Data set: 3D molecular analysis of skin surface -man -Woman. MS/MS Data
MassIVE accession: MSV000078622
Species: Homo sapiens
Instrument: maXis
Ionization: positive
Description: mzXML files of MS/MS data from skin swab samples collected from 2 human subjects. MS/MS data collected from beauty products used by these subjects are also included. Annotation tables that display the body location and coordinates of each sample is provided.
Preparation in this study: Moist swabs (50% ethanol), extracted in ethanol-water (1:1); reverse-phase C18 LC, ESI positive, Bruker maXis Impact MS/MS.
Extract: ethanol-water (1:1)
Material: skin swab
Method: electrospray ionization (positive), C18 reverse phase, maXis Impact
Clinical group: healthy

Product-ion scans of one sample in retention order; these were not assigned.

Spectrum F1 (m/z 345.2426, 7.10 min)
345.2395 100
333.6950 17
332.1952 16
327.2838 11
318.1563 19
313.6674 24
306.2462 7
305.1328 10
304.2087 18
303.1474 24
301.1997 18
291.7827 12
285.1844 23
279.1670 20
261.2189 12
257.0218 22
253.2012 3
251.2289 19
243.2119 20
195.0785 16
162.9566 13
115.0115 17

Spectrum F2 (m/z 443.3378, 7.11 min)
443.3324 100
441.7643 8
441.3963 8
441.3033 7
441.2549 15
437.9034 8
430.9842 9
427.1503 8
419.2241 10
405.2273 7
397.2462 9
384.3147 9
369.1802 8
348.0949 12
316.3130 7
311.2997 7
297.1789 9
247.1385 7
243.8580 9
182.1088 9
124.1109 8
123.0798 7

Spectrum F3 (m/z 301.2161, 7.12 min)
301.2141 100
285.1711 13
282.2513 19
274.1155 21
269.9271 6
267.1614 15
263.1945 21
237.2157 20
229.0326 24
221.1915 22
220.2187 20
219.9087 12
219.2073 34
217.1963 20
209.1875 13
189.1287 25
181.1539 24
122.1014 11
113.0944 21
108.0861 29
79.0321 13

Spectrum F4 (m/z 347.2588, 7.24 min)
347.2556 100
345.2390 15
345.1863 8
345.1425 7
322.8668 6
309.2595 4
302.1331 11
302.0225 5
258.1370 2
248.1063 11
186.9617 5
177.8396 8
177.1449 5
151.1096 5
149.9315 1
149.1272 9
143.0082 9
134.0885 9
133.0810 7
117.9154 11

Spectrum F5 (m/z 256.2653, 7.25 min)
224.1495 36
215.2061 56
199.1245 100
195.1175 100
173.9910 98
123.1196 76

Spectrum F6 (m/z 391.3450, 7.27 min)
389.2035 84
389.1053 79
369.7428 74
356.3121 60
353.2681 75
348.2771 68
347.2490 72
334.7066 63
331.3145 65
323.1207 74
306.1837 65
281.2558 70
268.1610 65
267.1484 81
263.1591 63
243.0941 96
218.1239 65
196.1241 100
195.1229 98
163.1524 61
151.0779 63
133.0838 77

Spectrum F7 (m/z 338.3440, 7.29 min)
322.3199 49
321.3173 100
318.2346 45
303.3216 65
303.3000 54
298.1336 49
277.2217 54
275.2007 57
273.2793 64
249.1105 45
224.0512 69
223.2000 54
217.0406 47
199.1919 57
163.1422 57
156.1369 57
153.1619 68
153.0856 59
135.0004 65
122.0883 61
107.0891 78
95.0898 54

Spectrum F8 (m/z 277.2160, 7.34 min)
277.2119 100
275.1518 19
275.1084 19
266.7812 2
261.2193 21
260.1236 18
237.1025 19
203.1411 24
183.1149 21
169.1195 19
149.0301 26
145.1009 21
120.0474 28
98.9735 19

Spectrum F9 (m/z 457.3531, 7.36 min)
457.3499 100
455.3334 18
451.7001 8
416.9210 7
398.3363 7
397.3297 8
340.3373 7
337.2383 8
331.2094 9
314.3129 7
302.1919 8
295.2437 8
287.9303 8
271.2169 7
213.0422 10
191.0385 7
186.1381 7
174.0881 10
163.1117 8
130.0562 7
115.1162 7
109.0980 9

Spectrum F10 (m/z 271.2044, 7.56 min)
271.2075 100
244.2562 18
240.2355 28
232.1123 28
228.0940 42
228.0730 34
223.0488 32
217.9183 26
215.1828 27
195.0982 41
169.1010 18
167.1372 30
160.1338 36
159.1405 20
158.9573 25
121.0635 21
120.0888 36
97.0974 24

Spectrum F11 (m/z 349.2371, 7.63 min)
349.2406 46
347.7168 6
347.2561 100
347.1900 9
346.8526 8
343.9417 8
336.9645 11
327.2411 7
324.2561 13
305.2514 9
295.1995 8
290.9576 5
253.1509 9
228.1091 10
183.0287 8
177.0868 9
172.8196 9
160.1338 8
143.0869 4
143.0702 5
142.8513 11
130.9795 7

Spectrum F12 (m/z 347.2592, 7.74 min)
347.2557 100
345.2440 5
345.2107 2
342.2235 2
337.3479 1
321.2809 2
305.7137 1
305.2824 1
302.9154 2
299.2136 3
273.8454 2
219.0301 1
203.1267 2
197.0125 1
196.0674 2
187.8936 1
186.9726 2
149.1296 2
128.9823 2
121.0612 2

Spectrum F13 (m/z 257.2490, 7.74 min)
257.2491 100
255.1851 28
255.0796 29
237.2249 32
219.2125 46
215.1961 38
207.2032 29
205.1970 35
195.2120 35
193.2482 31
177.1635 26
173.1571 29
169.1604 29
153.1225 29
145.1175 31
126.0966 29
111.0821 33
110.0963 34
109.1003 40
107.0787 30
101.0913 35
97.1013 36

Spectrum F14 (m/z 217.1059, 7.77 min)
217.1058 100
165.1618 10
149.0761 9
95.1053 10
93.8922 3

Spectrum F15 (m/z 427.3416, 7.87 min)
427.3401 100
425.3421 8
425.2879 8
424.7595 9
423.3537 6
411.3113 6
409.0461 6
393.3248 6
388.2691 8
387.2384 8
385.2515 11
342.2195 4
338.1523 6
324.3343 9
295.2297 3
295.2018 5
247.1474 9
241.1831 9
240.0840 6
234.0717 8
171.0057 7
117.0933 10

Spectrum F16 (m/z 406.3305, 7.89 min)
406.3304 100
404.3185 10
404.2265 9
392.1065 9
388.2892 8
367.2289 6
366.8744 6
363.2732 14
362.2990 8
361.3261 18
360.3301 8
350.1888 8
349.2751 7
344.8351 10
339.2221 6
334.3062 8
333.9970 12
325.0304 6
279.2334 7
205.8361 8
195.1221 44
133.0835 12

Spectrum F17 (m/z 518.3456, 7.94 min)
518.3414 100
516.4716 16
516.4111 51
516.3635 29
515.8734 14
515.4445 14
515.3898 59
515.2160 17
507.8591 14
476.2709 14
474.9211 24
473.3523 14
454.7592 14
447.2444 14
377.2159 15
365.1115 13
335.2967 14
331.2275 13
319.7381 14
250.9263 19
171.1386 19
149.0494 14

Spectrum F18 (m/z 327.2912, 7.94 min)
325.2717 21
325.2385 33
325.1963 47
299.2587 21
285.2712 23
284.2703 22
282.2554 22
281.2451 60
277.9147 22
266.2562 100
263.2339 21
248.2486 22
226.1922 22
220.2099 24
185.1537 28
171.1412 24
167.1422 21
157.1282 24
154.1339 23
142.9201 24
133.0993 22
112.8405 24

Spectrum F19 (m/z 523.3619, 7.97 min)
523.3603 100
521.3411 36
509.3764 6
441.3381 5
382.3006 5
377.0962 5
361.4473 5
360.2715 6
308.2804 5
265.2443 5
247.2388 6
216.1444 4
209.0380 5
207.1689 5
203.1382 5
187.0598 5
155.0941 5
143.1059 6
135.1161 5
133.0971 6
133.0191 5
102.0602 5

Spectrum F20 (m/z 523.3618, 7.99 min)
523.3625 100
521.4084 14
521.3531 67
479.3513 14
465.3503 15
421.1216 14
413.2396 13
328.1849 12
315.2877 12
283.2588 13
280.2689 14
279.8226 13
270.2380 16
256.9554 12
244.8382 13
227.1272 17
223.1377 13
207.1375 14
185.1105 16
173.1339 18
159.1179 14
143.0892 16

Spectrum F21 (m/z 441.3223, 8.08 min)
441.3168 100
439.2251 11
427.3482 12
425.3674 11
424.4075 8
413.1829 11
407.3257 9
399.1927 12
397.2586 9
381.4217 11
381.2896 12
325.0951 9
323.1281 10
321.2169 10
279.9790 12
267.2625 14
257.2266 8
245.1528 10
238.9048 9
173.0132 9
127.0752 13
97.0641 13

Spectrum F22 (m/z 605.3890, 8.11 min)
605.3932 100
603.4756 23
603.4006 24
602.4102 21
596.8447 14
592.7142 20
576.3833 16
562.2466 14
561.3646 14
517.2217 13
497.3516 14
467.3914 15
453.3724 15
398.1513 15
366.3141 14
349.1541 14
337.2053 18
311.2927 14
311.2576 16
293.2226 14
195.0619 14
164.0408 14

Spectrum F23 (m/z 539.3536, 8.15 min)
539.3488 100
537.8279 15
537.3918 29
536.8713 28
536.5732 15
536.3622 13
536.0156 11
477.3405 16
472.9243 14
388.7524 12
385.2405 20
358.1519 16
332.9433 14
325.0235 14
311.2859 13
293.2775 13
284.0131 22
244.1350 14
243.2216 13
233.0108 11
155.1017 14
111.0109 12

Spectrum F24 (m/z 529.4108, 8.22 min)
529.4047 100
527.3525 8
516.6104 6
510.4227 5
509.2543 5
506.8230 8
496.8363 7
495.3203 8
493.3910 6
470.3644 5
460.1562 5
450.8794 6
415.2804 5
403.2480 9
395.3719 5
367.6978 8
330.1631 6
277.1948 5
276.2447 5
221.1350 6
177.1076 7
164.9877 6

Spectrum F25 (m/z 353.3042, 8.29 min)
353.3042 100
351.2797 16
349.3223 9
332.3375 10
331.3348 7
331.3004 14
322.7173 7
314.2924 7
313.2930 12
313.1643 7
307.2614 11
306.9127 8
297.2723 10
296.3054 10
295.2855 20
290.8935 7
275.2376 9
273.2272 8
236.9220 7
230.9013 8
224.0903 8
218.8480 10

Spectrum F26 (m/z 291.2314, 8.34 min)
289.1979 44
289.1606 36
289.1318 85
273.2126 44
229.0656 24
185.0125 63
160.9863 41
160.1327 100
160.0127 51
129.9857 48
127.1020 40

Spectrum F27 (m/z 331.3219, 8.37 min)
329.2451 38
329.1223 64
313.2407 66
311.2888 100
291.2286 79
289.1707 68
271.2101 68
259.1256 87
257.7498 26
245.1150 89
229.1558 51
219.1300 98
217.1927 58
202.1377 74
187.1520 53
175.1451 42
162.1318 83
155.1732 72
135.0048 83
93.0685 72
91.0557 64
80.0010 42

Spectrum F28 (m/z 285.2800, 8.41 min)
285.2796 100
283.2219 28
283.1462 29
283.0578 31
249.2237 32
241.2390 31
237.0687 21
227.7815 21
227.1991 38
220.7951 22
217.0670 24
215.1998 25
209.1909 34
205.1828 20
159.1329 21
149.1321 31
131.1047 25
127.9134 20
121.1051 36
119.0137 32
103.0722 31

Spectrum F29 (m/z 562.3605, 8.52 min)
562.3527 100
560.3840 34
559.3894 19
559.3374 20
545.0326 18
533.0283 17
532.8484 26
532.3412 38
532.2704 18
526.2723 19
487.4149 17
485.3739 55
348.2619 22
323.0632 18
321.2343 17
317.1700 21
314.2385 20
221.1292 19
204.9745 19
162.0381 22
156.9485 17
122.1013 21

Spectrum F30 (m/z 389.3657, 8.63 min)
372.2616 21
370.2292 26
347.2938 23
317.7628 20
314.3131 20
313.3063 82
296.9151 22
295.2918 30
256.2715 56
255.2678 100
253.2490 21
237.2527 30
221.1029 27
213.2283 22
197.2290 47
186.0703 26
141.1626 30
127.1477 48
125.1331 26
118.0928 28
117.0892 56
109.1025 24
